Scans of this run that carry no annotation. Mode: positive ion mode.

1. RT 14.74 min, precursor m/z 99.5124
S >25% | 88.0044; 97.0098
M 5-25% | 78.9989; 89.0025; 98.0072

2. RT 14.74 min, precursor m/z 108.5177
S >25% | 87.0045; 88.0032; 97.0099; 98.0134; 106.0141
M 5-25% | 75.9264; 76.9426; 77.9980; 79.0006; 79.9384; 84.0172; 84.9453; 89.0043; 94.0141; 95.0152; 96.0085; 98.1184; 99.0100; 107.0058; 107.0169
W <5% | 89.9487; 93.0019; 94.0308

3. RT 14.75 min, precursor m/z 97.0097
S >25% | 87.0043; 88.0054; 97.0099
M 5-25% | 93.0140

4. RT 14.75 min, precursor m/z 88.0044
S >25% | 84.0045; 88.0051
M 5-25% | 81.0746; 84.9349; 84.9477

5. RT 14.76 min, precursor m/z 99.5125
S >25% | 88.0045; 97.0094; 98.0070
M 5-25% | 78.9993; 87.0035; 89.0027
W <5% | 83.9975

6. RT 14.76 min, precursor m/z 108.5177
S >25% | 77.9982; 86.0054; 87.0052; 88.0045; 96.0102; 97.0109; 98.0129; 105.0380; 106.0147
M 5-25% | 85.0073; 89.0428; 89.9067; 91.9418; 95.0144; 100.0105; 107.0119
W <5% | 105.0742

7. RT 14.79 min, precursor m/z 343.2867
S >25% | 184.0786; 264.2708
M 5-25% | 90.9026; 123.0812; 123.1143; 125.0007; 133.9273; 135.0798; 139.9883; 143.9573; 157.8633; 158.8868; 181.1278; 185.0764; 188.8604; 196.9611; 197.0464; 201.0090; 210.9384; 225.2287; 235.0085; 236.2359; 243.8878; 259.2082; 265.2750; 266.2817; 270.0988; 276.8567; 279.9195; 285.1820; 285.2642; 302.9129; 303.0474; 307.3629; 313.2191; 341.2398

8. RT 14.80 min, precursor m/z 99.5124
S >25% | 87.0045; 88.0042; 96.0100; 97.0098
M 5-25% | 77.9992; 78.9992; 79.0179; 88.0229; 89.0048; 94.0283; 98.0059
W <5% | 82.9971; 85.0238

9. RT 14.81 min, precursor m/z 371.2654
S >25% | 371.2638
M 5-25% | 118.9194; 124.0881; 125.0910; 131.9298; 154.9497; 155.0056; 162.9449; 166.0612; 168.9547; 180.9579; 188.9196; 198.9702; 199.0207; 212.8462; 222.0196; 240.0330; 247.1715; 248.1662; 251.9051; 264.2636; 276.9332; 277.0209; 298.8845; 318.3960; 321.8007; 322.7015; 323.9103; 330.9507; 331.2136; 335.7891; 353.6659; 362.2574; 362.7527; 363.2561; 368.9641

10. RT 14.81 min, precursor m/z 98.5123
S >25% | 87.0042; 96.0094
M 5-25% | 77.9993; 88.0049; 97.0101
W <5% | 82.9972; 88.0236; 89.0034; 95.0123

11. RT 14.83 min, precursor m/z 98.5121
S >25% | 87.0041; 96.0093
M 5-25% | 77.9987; 88.0039; 97.0096
W <5% | 82.9970

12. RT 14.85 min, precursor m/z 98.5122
S >25% | 87.0040; 96.0096
M 5-25% | 77.9992; 97.0098
W <5% | 82.9958; 86.0067; 88.0042

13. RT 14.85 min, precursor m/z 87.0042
S >25% | 76.9998; 84.0164; 87.0037
M 5-25% | 74.9968; 77.9997; 80.0105; 82.0002

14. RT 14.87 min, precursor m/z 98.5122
S >25% | 87.0042; 96.0094
M 5-25% | 77.9987; 82.9969; 97.0096

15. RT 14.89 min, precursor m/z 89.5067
S >25% | 87.0042
M 5-25% | 77.9990
W <5% | 86.0061

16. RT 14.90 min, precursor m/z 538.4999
S >25% | 498.4989; 507.4967
M 5-25% | 188.9209; 220.9469; 246.8585; 248.9034; 250.9720; 262.9296; 264.8703; 266.9123; 282.8782; 302.8251; 321.9658; 325.1584; 333.1489; 351.8258; 356.8130; 368.8239; 377.9045; 395.0827; 413.9129; 435.2159; 451.4714; 452.0050; 454.9526; 460.1374; 466.7481; 473.4117; 475.1027; 483.8211; 490.0072; 493.1130; 498.9978; 506.9489; 509.9720; 519.4961

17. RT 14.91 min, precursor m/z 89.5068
S >25% | 87.0041
M 5-25% | 77.9987

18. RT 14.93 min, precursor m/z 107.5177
S >25% | 86.0057; 87.0048; 88.9296; 95.0119
M 5-25% | 77.0020; 77.9985; 81.9984; 86.0417; 88.0059; 89.9386; 90.9451; 93.0177; 96.0105; 97.9528; 104.0177; 105.0154; 106.0082
W <5% | 82.9956; 88.9507; 89.9899; 95.0321; 97.9275; 98.0140; 105.0369

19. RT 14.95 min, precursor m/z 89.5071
S >25% | 77.9994; 87.0045
M 5-25% | 77.0002; 79.0195; 81.9389; 82.9957; 86.0064; 88.0044
W <5% | 76.9241; 78.9249; 78.9993; 79.9418; 84.0013

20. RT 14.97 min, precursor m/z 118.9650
S >25% | 83.9291; 87.0050; 90.9037; 96.0066; 97.0344; 99.9473; 105.0390; 106.0197; 108.0161; 111.9695; 112.9812; 113.9638
M 5-25% | 76.9999; 88.9351; 90.8871; 90.9478; 94.0011; 94.0203; 95.0176; 97.9662; 100.9345; 100.9582; 101.0581; 106.9433; 107.0160; 108.9184; 111.9862; 112.9536; 114.9704; 115.9411; 115.9642; 118.9665

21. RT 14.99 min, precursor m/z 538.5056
S >25% | 489.4871; 498.4960; 507.4941; 510.0011; 519.0085
M 5-25% | 150.9678; 214.9244; 245.0377; 259.9146; 267.0858; 268.9510; 318.7953; 329.1858; 333.1440; 347.8229; 350.3956; 355.1898; 355.8535; 362.3785; 383.7684; 404.4826; 412.1234; 453.4361; 454.8738; 480.4778; 486.7423; 489.7924; 494.2869; 495.2640; 507.0797; 512.2416; 526.0527; 528.0039; 528.5067; 531.9564; 536.1824

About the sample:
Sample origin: Homo sapiens
Instrument: maXis 4G
Preparation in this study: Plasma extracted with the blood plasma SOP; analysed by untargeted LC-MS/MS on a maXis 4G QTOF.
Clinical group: healthy
Material: blood plasma
Dataset: Nobel twin study blood plasma
Repository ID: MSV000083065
